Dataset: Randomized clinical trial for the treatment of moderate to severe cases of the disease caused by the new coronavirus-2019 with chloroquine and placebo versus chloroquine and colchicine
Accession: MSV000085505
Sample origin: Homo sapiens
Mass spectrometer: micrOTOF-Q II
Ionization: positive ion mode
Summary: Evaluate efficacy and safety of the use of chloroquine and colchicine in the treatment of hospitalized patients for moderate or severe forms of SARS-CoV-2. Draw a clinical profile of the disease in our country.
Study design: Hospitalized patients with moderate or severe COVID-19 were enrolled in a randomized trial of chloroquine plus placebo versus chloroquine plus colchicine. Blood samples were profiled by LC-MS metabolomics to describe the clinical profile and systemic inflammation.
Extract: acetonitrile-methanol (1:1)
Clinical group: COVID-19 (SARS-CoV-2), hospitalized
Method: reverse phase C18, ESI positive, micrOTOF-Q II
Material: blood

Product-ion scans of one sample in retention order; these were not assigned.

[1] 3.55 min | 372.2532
133.0793  3
147.0525  3
172.0325  2
280.0762  5
283.1882  5
284.9135  1
288.0725  4
297.1429  4
309.2011  2
325.7397  4
325.9769  4
327.1958  100
328.1976  14
328.3294  7
329.1955  5
329.2784  7
331.1329  1
335.1193  4
339.9365  2
341.1754  5
352.8331  2
372.2533  37

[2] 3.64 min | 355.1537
97.0646  2
99.0461  1
103.0357  100
104.0757  2
105.0080  2
111.9591  1
121.0814  2
131.0651  4
133.0945  1
177.1049  2
253.1330  2
254.9791  1
258.8878  2
279.1461  11
295.1648  4
297.1564  4
309.1372  5
313.1867  3
323.1618  5
336.1436  2
341.1751  41
342.1711  1

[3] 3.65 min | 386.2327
103.0341  65
103.8484  15
104.0350  27
105.0194  10
111.0396  29
133.0827  32
165.0894  31
222.8427  10
289.2009  21
294.0226  27
295.1854  28
306.0516  16
312.0235  25
327.1906  41
333.1237  21
341.1724  100
342.1928  38
345.0160  12
347.0029  25
355.1486  40
369.0424  34
372.1962  34

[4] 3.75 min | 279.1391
105.0296  100
119.0007  82
133.0162  94
139.1833  31
149.0166  37

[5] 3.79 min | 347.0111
95.0521  15
97.0702  49
98.0784  9
98.9729  11
99.0829  17
100.9504  8
111.0897  41
112.0996  67
113.0991  10
114.9642  10
116.9940  7
132.9894  8
145.9845  10
217.0454  8
258.0171  54
264.1805  8
298.9245  8
299.0234  7
301.0969  12
302.0148  100
303.0163  26
304.0074  9

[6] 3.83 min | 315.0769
102.0840  2
118.1044  6
129.9844  2
142.0021  13
256.0331  7
264.1810  4
315.0745  100

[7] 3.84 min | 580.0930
98.0648  35
102.0447  100
132.0605  78
152.1136  21
223.0903  22
235.0943  38
252.1100  28
296.0924  31
346.0267  39
347.0005  38
349.0063  61
385.1999  49
387.2070  34
396.9786  34
403.1992  43
439.2290  33
448.0355  38
460.0112  31
474.0042  30
487.0075  33
491.0970  30
575.5428  51

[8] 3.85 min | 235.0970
101.9881  4
102.0513  100
103.0609  13
106.0227  1
114.0585  6
132.0590  11
134.0769  4
137.0364  9
160.0648  11
190.1538  4

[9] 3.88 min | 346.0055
95.0563  8
97.0651  31
98.0663  11
99.0854  12
101.9586  9
111.0864  26
112.1002  65
116.9811  7
124.9826  7
134.9839  6
138.9812  7
258.0232  20
260.0247  8
284.0518  6
284.1910  6
297.0489  11
299.0453  12
302.0164  100
303.0273  40
318.0807  7
328.2919  7
329.2009  6

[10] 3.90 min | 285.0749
91.0485  9
92.1178  2
94.0478  5
104.0431  4
108.0450  5
117.0549  4
118.0804  6
119.0680  4
120.0388  3
125.0086  6
130.0485  5
132.9581  3
138.0467  5
154.0606  4
156.0752  5
191.0967  4
235.7521  4
257.0745  11
258.8765  1
259.0818  3
280.1756  5
285.0712  100

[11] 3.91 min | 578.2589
95.0042  4
102.0509  13
103.0359  18
117.0118  3
126.0713  4
132.0641  4
271.1141  3
293.0913  11
297.1500  5
327.1948  3
341.1662  3
346.0078  10
347.0156  6
354.9221  4
367.9833  3
383.9540  4
385.2015  100
386.2018  20
432.0291  3
486.0030  3
561.2050  3
578.2619  9

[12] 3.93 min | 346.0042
97.0721  20
99.0876  7
100.1003  6
100.9530  9
107.9710  7
111.0876  13
112.1021  40
113.0939  9
130.0013  8
145.0340  8
157.0046  7
199.0455  6
218.0658  7
258.0349  12
285.0137  10
299.0456  8
300.0561  11
302.0144  100
302.3607  6
303.0128  17
327.1978  10
346.0047  14

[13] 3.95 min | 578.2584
102.0481  48
103.0389  9
132.0622  5
133.0636  6
136.0818  5
143.0782  6
297.1580  7
299.0531  6
320.9964  7
339.2501  5
341.1677  9
346.0070  12
347.0102  8
350.1519  5
383.3975  5
384.9011  9
385.2043  100
386.2000  11
486.1816  5
489.0012  6
549.2452  6
578.2617  20

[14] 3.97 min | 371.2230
89.0526  16
93.0436  9
101.0504  9
103.0346  100
108.0725  9
110.0643  32
111.0425  7
133.0821  65
167.0493  11
177.1139  7
279.1405  22
283.1814  8
296.1560  9
306.1049  13
309.1510  40
310.0860  6
325.1457  7
327.2040  14
328.1427  8
330.2649  9
355.2062  16
371.2184  84

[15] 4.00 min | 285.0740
98.9858  4
103.0689  4
105.0638  5
112.9955  2
114.0022  2
118.0570  3
119.0682  3
120.0362  4
122.0121  2
129.0062  4
206.0831  4
257.0766  2
259.0782  4
273.1190  3
285.0755  100

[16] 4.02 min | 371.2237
89.0499  36
91.0593  12
103.0314  22
121.0890  9
131.0916  6
133.0817  100
134.0807  8
135.1272  10
176.1229  4
177.1066  10
277.1317  7
279.1405  18
283.1799  59
284.1781  10
297.1064  6
318.1084  4
327.2007  41
327.9845  6
328.2001  15
328.7274  4
353.2232  7
355.1418  12

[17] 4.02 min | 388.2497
89.0534  2
131.0704  1
133.0831  31
134.0853  1
135.0932  1
177.1089  3
283.1706  8
284.1852  1
309.1901  1
327.1984  12
328.1993  2
353.2092  1
371.2231  100
372.2277  21
373.2278  4
388.2527  2

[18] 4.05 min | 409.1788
141.0658  2
215.1776  1
225.7886  1
235.0833  1
267.8940  1
305.1532  1
312.9819  1
324.1045  1
330.2192  1
344.8448  2
346.0025  1
349.0069  1
349.1803  1
350.1778  1
351.2001  1
364.2090  1
388.0871  1
406.8799  1
407.0226  2
407.1878  49
407.3803  1
409.1800  100

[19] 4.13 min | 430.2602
52.9198  9
99.0871  16
103.0345  68
104.0354  18
120.0482  10
124.0598  5
133.0736  19
297.1606  23
324.1415  10
334.8791  6
339.2159  10
350.0147  16
350.9961  12
358.2039  10
359.2362  15
367.1883  17
371.2411  13
385.2067  100
386.1947  7
412.2672  17
415.3997  14
430.2630  36

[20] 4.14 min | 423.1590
257.1223  2
271.1012  3
272.8567  2
281.0491  3
297.0798  1
302.0056  5
305.1490  1
346.0300  2
347.0210  2
362.8100  1
363.1565  6
371.2270  1
418.7682  1
419.7568  1
420.5089  1
420.8466  1
421.1625  82
423.1574  100

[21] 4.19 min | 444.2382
102.0494  24
103.0358  89
113.1018  44
121.0501  26
129.0984  31
130.9594  22
258.0120  31
279.1421  42
302.0019  51
305.0597  34
323.1474  37
326.0170  34
331.0380  22
331.1739  26
346.1147  26
347.0004  21
348.0162  28
353.1703  100
385.2295  28
396.1920  29
399.1861  99
441.0705  28

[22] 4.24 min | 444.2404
103.0328  100
104.0376  29
121.0756  29
129.0935  25
238.9650  16
267.0186  17
285.0677  19
293.0012  17
295.1486  27
303.0353  30
304.0330  17
313.1794  40
315.7005  15
323.1718  21
341.1513  38
345.9903  74
353.1665  62
354.1983  20
385.1949  18
399.1703  64
404.8564  15
444.2434  54

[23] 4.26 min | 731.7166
97.0617  9
100.0714  100
101.0746  20
108.0733  9
112.1035  11
118.0802  24
121.0594  8
126.0834  10
141.1341  9
144.0963  30
285.0940  15
303.0986  11
312.0621  9
329.0654  33
346.0090  7
347.9764  8
443.0419  23
470.0395  7
472.0291  12
481.0413  9
640.1862  7
693.0754  13

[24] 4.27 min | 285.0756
91.0436  4
103.9605  3
105.0512  3
109.0607  2
113.9533  2
118.1469  2
120.0372  3
125.0053  8
140.0178  3
154.0352  1
180.0165  2
180.1861  1
181.0110  3
193.0694  1
256.7531  1
257.0824  5
266.1068  3
285.0763  100

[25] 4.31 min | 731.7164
100.0730  100
118.0802  25
126.0949  5
141.1344  10
144.0970  26
215.0758  5
267.0456  6
285.0837  10
303.0988  13
305.0945  9
325.0760  6
329.0725  24
342.0288  6
441.0386  5
445.0359  5
469.0432  11
485.0773  6
560.1160  5
665.0871  5
703.1061  6
721.0751  7
724.1276  5

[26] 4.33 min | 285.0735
104.0404  2
117.0680  4
118.0629  3
125.9766  4
127.0061  3
140.0181  4
144.0914  5
156.0271  3
177.0155  4
243.0067  1
259.0764  7
285.0762  100

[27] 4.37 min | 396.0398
103.0319  100
112.0143  27
121.9804  9
164.0289  4
195.0263  9
257.9062  7
293.0213  14
298.9605  12
302.0214  25
321.1088  24
332.1916  16
343.2640  10
346.0690  13
362.3687  13

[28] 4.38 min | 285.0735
91.0458  2
103.0283  1
105.0277  1
116.0468  4
116.9668  3
117.0529  3
119.0667  3
125.0113  3
128.0357  3
130.0397  2
242.0984  2
257.0832  1
258.2914  1
259.0891  3
279.1576  2
285.0770  100

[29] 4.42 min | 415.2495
89.0551  8
103.0347  66
112.0391  5
115.0657  5
116.0530  7
117.0827  8
133.0807  100
279.1382  6
280.1512  6
283.1797  19
285.0128  12
295.1830  8
308.0712  5
309.1871  5
310.1807  6
323.1746  19
327.1977  10
353.1798  10
371.2245  21
372.2144  8
398.2087  5
399.1743  15

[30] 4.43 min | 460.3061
112.1141  4
125.0026  6
133.0890  10
219.0558  4
298.0999  3
300.0251  4
302.0186  7
336.0640  5
345.0966  3
346.0116  13
347.0276  4
353.2059  4
359.8491  3
371.2134  4
371.3474  4
412.0203  6
415.2488  100
416.2538  18
417.2548  13
427.0046  4
457.2132  3
460.3087  78

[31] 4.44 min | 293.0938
97.0572  16
102.0460  37
114.0506  41
132.0646  100
133.9646  7
151.8530  8
160.0719  15
176.9704  7
267.1154  10
287.1640  17

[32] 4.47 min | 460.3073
97.9993  3
100.0098  3
133.0833  10
283.1724  5
285.0463  2
302.0210  6
314.1374  3
318.1238  3
321.9994  3
327.1986  10
335.1292  3
341.0353  3
346.0049  19
353.0858  3
365.9967  3
371.2325  6
372.2415  3
400.4012  2
415.2465  100
416.2512  10
418.2623  3
460.3081  54

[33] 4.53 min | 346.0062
77.9337  14
95.0568  14
95.9873  9
97.0698  21
101.9617  11
111.0888  18
112.0974  87
113.0974  15
115.9746  15
125.0062  10
143.9821  17
157.0888  15
230.0139  16
258.0392  13
269.9671  17
273.9872  12
299.9481  9
302.0201  100
303.0319  23
304.0120  23
324.0678  14
329.1530  11

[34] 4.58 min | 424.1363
116.0547  6
117.9742  5
124.9189  6
137.0508  12
272.0640  33
274.0465  6
282.0743  5
299.1270  5
300.1240  6
301.1328  7
302.0079  10
310.9780  5
313.1635  6
344.1817  100
345.1830  10
346.2041  12
347.9629  7
359.3465  4
380.1856  5
382.1279  5
398.2158  4
424.1348  18

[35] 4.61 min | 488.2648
103.0412  23
112.0780  8
119.0621  14
279.1353  15
295.1656  19
323.1606  17
339.1961  20
339.9703  9
341.1890  10
346.0273  12
385.1900  11
386.1990  10
389.9747  10
397.2081  36
398.2002  15
398.9630  12
404.9897  9
443.1994  49
444.2054  11
467.1529  8
473.2197  12
488.2710  100

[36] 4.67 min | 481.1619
111.0738  1
118.0654  2
199.2023  1
271.1041  2
283.9409  2
285.0082  1
302.0193  1
313.0348  2
319.9653  2
327.9263  1
328.4052  1
366.7823  2
367.9828  1
373.9364  2
382.9191  1
385.1880  2
397.1934  2
416.8488  2
430.9940  1
434.2389  1
461.1185  1
481.1644  100

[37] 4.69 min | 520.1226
107.0610  5
109.0361  8
187.0831  4
273.0783  6
284.0723  4
291.1323  5
297.0598  15
298.0576  8
309.0615  14
310.0493  13
313.1306  5
326.0796  15
327.0671  19
329.0496  4
344.1130  13
345.0834  6
346.0080  8
346.0991  13
352.1762  5
374.0759  7
503.0901  5
520.1208  100

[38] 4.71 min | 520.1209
130.0899  7
177.0822  7
256.0169  9
265.0943  7
286.0443  11
287.0369  15
289.0182  8
297.0587  20
299.0565  8
299.1628  8
309.0565  22
311.0576  18
326.0933  20
327.0674  22
329.0650  7
344.1111  11
345.0798  29
346.1072  18
347.0972  10
352.1187  8
503.0894  13
520.1221  100

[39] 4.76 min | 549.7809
110.0672  100
111.0673  14
115.0870  8
125.9833  8
159.0805  12
271.0948  8
284.0787  9
285.0923  8
296.1432  15
302.0138  45
303.0251  10
312.1215  8
315.1008  9
324.1406  29
346.0096  62
347.0056  11
357.1849  12
414.1676  8
435.1679  8
443.3645  8
536.7932  10
549.7766  32

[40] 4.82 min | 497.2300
104.9036  1
138.9907  1
284.1837  1
292.2002  1
298.7958  1
301.0674  1
302.0155  1
303.0274  1
303.1981  1
304.8719  1
336.0809  1
338.1400  1
342.0740  1
387.9596  1
410.1360  1
412.9694  1
433.1036  1
459.1279  1
460.1380  1
495.2429  4
497.2322  100

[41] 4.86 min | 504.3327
107.0696  5
129.0947  5
133.0818  5
265.1692  6
268.1718  6
309.1828  8
327.1958  7
327.8946  5
330.1028  5
372.2372  7
381.8140  5
391.0183  5
397.2311  9
415.2625  9
439.7839  5
446.8552  5
458.9279  5
459.2710  66
460.2812  18
461.2976  8
488.9811  6
504.3342  100

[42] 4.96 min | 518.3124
89.0537  11
109.0390  31
112.0958  14
278.1314  12
284.0467  15
301.8997  12
312.0519  13
323.9138  14
325.0920  12
327.0911  11
333.0924  13
342.0763  25
344.0899  16
346.1150  15
374.0728  13
399.1096  12
436.8831  18
459.2711  19
473.2503  93
474.2520  62
484.9450  14
518.3152  100

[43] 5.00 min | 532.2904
103.0356  25
104.0374  12
115.0808  5
126.0526  6
308.0273  10
323.1554  9
328.1815  7
353.1623  6
358.1980  24
367.1780  7
385.2059  8
402.9365  5
427.3974  5
441.2321  9
454.9628  6
473.2665  7
487.2358  31
488.2161  9
488.3851  6
488.9324  6
489.2430  6
532.2946  100

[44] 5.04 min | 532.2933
103.0365  18
110.0782  7
133.0871  6
279.1538  6
308.0238  7
310.0363  7
323.1625  10
327.1496  9
354.0321  6
358.1847  11
360.2346  7
364.0064  7
410.0507  8
411.3517  7
433.9847  6
436.1668  8
441.0611  7
441.2188  17
487.2350  22
498.1413  6
530.2551  9
532.2914  100

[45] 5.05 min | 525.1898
93.0381  2
102.0610  3
109.0410  2
119.0494  2
151.9118  1
286.0718  2
296.8477  2
299.9653  2
332.8646  2
338.0231  3
346.1205  6
361.1960  3
371.8626  2
400.0668  1
425.9680  1
446.2459  2
453.8926  2
462.9763  2
491.9857  3
513.9182  2
523.1879  4
525.1913  100

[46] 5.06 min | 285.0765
100.0110  3
105.0259  3
110.0682  4
116.9934  3
117.0784  5
125.0065  5
169.0471  4
170.0375  3
255.2242  1
257.0823  5
257.9174  1
259.0877  2
285.0749  100

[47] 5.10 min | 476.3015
112.0857  8
143.9918  6
157.1258  6
177.1083  13
278.1569  6
283.1747  9
302.0202  11
309.1864  7
316.1075  15
323.0913  6
346.0070  39
349.7068  8
357.7100  22
358.2203  20
359.2206  6
411.2690  7
414.2389  8
415.2370  15
416.2508  7
454.2687  6
459.2709  100
460.2821  17

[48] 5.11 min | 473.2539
102.0510  22
103.0348  79
112.0786  21
128.0558  15
133.0847  35
147.0600  18
152.0670  16
267.1810  16
282.1728  17
295.0894  15
327.2517  20
339.1850  33
342.0019  19
357.7188  100
358.2177  25
358.3004  21
358.7223  24
376.8694  16
411.2207  24
425.2047  16
459.2655  76
462.0454  16

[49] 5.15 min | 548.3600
97.0273  2
124.9962  2
133.0805  5
282.9895  2
284.1888  2
293.8351  2
309.1955  2
353.2063  3
371.2241  3
397.2351  6
404.1815  2
415.2403  5
417.8730  2
450.9488  2
459.2638  6
467.1624  2
484.1124  3
503.2984  59
504.0499  3
504.3031  24
505.7143  2
548.3615  100

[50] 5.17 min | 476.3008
103.0394  12
111.0960  17
133.0885  12
138.0503  15
176.1351  12
265.1666  17
309.2175  14
325.1364  17
327.1975  33
345.9996  61
357.7188  29
366.0903  14
370.1797  13
376.1483  17
378.1964  12
382.1738  12
409.7775  15
413.8879  18
415.2379  14
415.7290  21
459.2856  100
460.2078  15

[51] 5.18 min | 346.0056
95.0565  17
97.0715  39
99.0838  26
99.9417  16
100.9478  20
101.9713  22
112.0998  87
113.0924  21
114.9671  19
125.9419  18
131.9677  18
146.0044  15
146.9867  17
258.0329  21
259.0231  24
290.9511  12
299.0364  13
300.9721  17
302.0182  100
303.0182  53
313.0057  11
344.1782  22

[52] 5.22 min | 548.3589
110.0722  7
133.1263  6
283.1696  8
293.0702  6
301.9940  7
307.1180  7
309.1815  14
323.9974  6
353.2094  7
370.2062  6
389.0842  6
398.2014  7
452.1994  6
459.2684  8
460.2684  6
472.3336  6
503.3026  100
504.3116  20
505.3084  10
545.2349  7
546.2485  9
548.3616  98

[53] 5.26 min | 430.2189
105.0657  1
107.0515  1
108.0477  1
116.0664  13
117.0698  3
121.0573  1
137.0519  1
150.0606  1
151.0696  1
152.0681  1
163.0678  1
266.1285  1
281.1112  1
297.1348  1
327.1548  17
328.1658  3
329.1709  10
370.1944  7
401.1287  1
412.2105  3
415.2285  1
430.2175  100

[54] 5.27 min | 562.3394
103.0363  15
111.0837  9
169.0154  5
303.0390  5
309.1849  5
371.2274  7
385.2209  5
389.9487  6
405.1649  31
406.1708  9
411.2372  7
415.1631  5
419.0906  5
447.2432  5
471.2927  6
472.2762  8
493.9225  6
517.2840  61
518.2899  10
519.2889  6
560.2308  6
562.3395  100

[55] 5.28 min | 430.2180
107.0490  4
115.0515  1
116.0667  20
117.0750  2
139.0038  1
145.0671  1
151.0785  4
224.0789  1
266.1126  1
292.0621  1
297.1125  3
313.1467  2
327.1528  24
328.1534  2
329.1761  9
330.1791  1
331.1843  1
370.1996  5
410.7377  1
412.2129  4
415.1638  1
430.2174  100

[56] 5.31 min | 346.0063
95.0560  11
97.0684  12
98.0937  9
99.1009  14
99.9586  13
112.1030  59
113.0936  15
115.0481  14
115.9707  9
121.0607  13
123.0264  17
146.9620  10
258.0264  38
284.2632  8
298.0617  12
302.0154  100
307.8971  19
317.0511  21
327.2125  12
328.1112  11
337.9546  12
344.0867  16

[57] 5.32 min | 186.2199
115.0695  23
120.6100  7
130.1571  100

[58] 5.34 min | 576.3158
103.0322  21
155.9852  5
291.0087  6
319.0365  5
323.1714  6
324.9998  5
325.8750  6
330.0329  5
336.1308  5
346.0121  17
362.1551  5
418.0233  8
434.1175  6
463.0959  5
468.1361  5
485.2450  10
486.2341  8
503.2895  7
517.2987  6
531.2581  23
555.9580  5
576.3165  100

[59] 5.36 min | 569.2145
124.9967  2
293.0867  3
297.9587  3
302.0172  3
319.9213  3
346.0172  3
357.0063  2
360.0931  4
368.8626  2
375.8857  3
396.0941  3
398.9144  2
432.9783  2
449.0541  2
462.2243  2
482.1408  2
496.8521  2
508.9659  2
525.0784  3
550.6078  2
552.2108  2
569.2158  100

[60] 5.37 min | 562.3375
107.0509  29
136.0552  29
285.1012  27
328.2005  28
333.0069  29
367.1790  27
367.9665  29
371.2154  30
387.9345  30
390.9348  33
392.9726  35
405.1833  39
415.2660  29
430.9673  31
447.8919  32
473.2380  36
475.0470  34
493.8812  29
503.3168  29
517.2690  66
547.3110  100
548.3314  42

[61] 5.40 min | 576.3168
115.0791  11
118.9691  8
122.0535  10
279.1389  16
295.0356  10
324.1739  8
325.9868  9
332.9027  12
337.0116  9
345.9991  14
356.0309  8
363.0417  8
374.0345  12
411.2249  8
420.0162  9
423.9457  8
424.9145  10
432.9024  8
454.8436  8
462.9987  8
531.2586  14
576.3133  100

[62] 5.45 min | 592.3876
103.0341  5
309.2030  5
311.1918  2
315.1304  3
327.2100  4
346.0039  2
355.2202  2
381.9863  2
397.2310  3
402.1513  3
406.8197  2
413.9847  3
452.9222  2
459.1351  6
460.3150  2
503.4606  2
504.2703  2
507.9025  3
547.3293  58
548.3315  22
561.8631  3
592.3838  100

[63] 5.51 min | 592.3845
177.1027  4
257.0837  8
272.9504  4
292.0864  5
308.1591  5
310.9491  4
326.0306  4
327.1860  4
335.1118  4
347.9491  5
353.2098  11
369.0329  5
371.0151  5
381.0641  5
387.0466  4
471.9868  4
489.1922  5
529.2999  4
546.8759  5
547.3243  54
548.3361  6
592.3869  100
